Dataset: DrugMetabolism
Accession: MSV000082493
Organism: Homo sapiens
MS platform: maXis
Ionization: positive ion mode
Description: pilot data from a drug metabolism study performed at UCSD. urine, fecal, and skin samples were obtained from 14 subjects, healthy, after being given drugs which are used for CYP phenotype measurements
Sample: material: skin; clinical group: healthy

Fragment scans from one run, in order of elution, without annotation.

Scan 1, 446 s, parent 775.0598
81.0279(30)
101.0941(40)
115.1094(95)
117.0888(52)
173.1527(100)
175.1320(13)
185.1308(16)
214.1557(81)
215.1660(32)
231.1978(27)
233.1803(31)
243.1781(65)
272.2000(58)
272.6968(54)
291.2130(15)
298.7397(18)
301.2195(27)
330.2543(31)
330.7402(29)
364.2395(17)
407.3010(14)
438.7950(19)
445.3083(23)
467.3021(15)
467.7931(16)
487.3191(19)
771.6751(21)
772.6676(16)

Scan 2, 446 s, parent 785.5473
87.0527(2)
137.1007(3)
157.1180(3)
157.1414(2)
158.1091(2)
159.1366(2)
166.1337(2)
173.1510(4)
175.1313(5)
233.1685(2)
243.1712(3)
254.1893(2)
291.2150(2)
301.2118(2)
330.2356(2)
388.2075(2)
453.7928(2)
455.3211(2)
501.3528(2)
682.8699(2)
728.4982(2)
781.8881(2)
783.0701(9)
783.2219(2)
783.5315(15)
783.7613(2)
783.8654(21)
785.5475(100)

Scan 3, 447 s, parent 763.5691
83.0849(10)
101.0914(21)
108.0828(23)
115.1095(92)
116.0719(9)
117.0886(100)
118.0905(9)
146.1031(9)
159.1391(9)
173.1536(86)
174.1586(11)
175.1316(65)
176.1414(11)
204.1484(14)
215.1703(9)
231.1933(22)
232.1491(11)
233.1748(51)
253.1880(20)
279.1941(11)
291.2171(29)
331.1910(9)
331.7250(10)
347.2785(9)
407.2990(25)
457.3648(9)
516.8587(9)
739.1412(11)

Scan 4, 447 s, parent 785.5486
101.0940(2)
115.1180(2)
123.0913(1)
153.0461(1)
166.1334(1)
173.1519(3)
185.1239(1)
231.1935(2)
233.1891(3)
243.1737(2)
244.1661(1)
267.1586(1)
272.1866(2)
337.1067(1)
389.2537(1)
467.7966(1)
674.7958(2)
679.4703(3)
731.8442(1)
755.3060(1)
775.0585(2)
777.3887(1)
778.3009(2)
783.0668(2)
783.5422(11)
783.6980(2)
783.8756(13)
785.5493(100)

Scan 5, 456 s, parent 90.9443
78.9954(34)
82.0079(11)
86.9995(100)
87.0402(12)
88.0001(31)
88.9984(25)

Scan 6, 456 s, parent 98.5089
77.9958(11)
83.9944(5)
87.0001(100)
89.9632(5)
90.9437(4)
96.0079(34)
97.0056(5)

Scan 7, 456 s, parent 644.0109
187.9947(6)
206.9289(6)
215.0156(6)
264.8488(7)
266.9014(6)
351.2477(7)
420.4634(7)
496.0748(7)
529.6422(6)
530.8414(6)
545.0143(6)
555.9828(5)
557.4088(7)
562.1604(6)
565.8914(6)
570.9155(6)
571.7518(6)
572.8567(7)
579.1802(6)
582.3074(6)
584.4185(8)
584.8077(6)
586.0895(8)
590.4340(10)
596.4130(8)
596.5294(8)
613.5947(6)
644.0120(100)
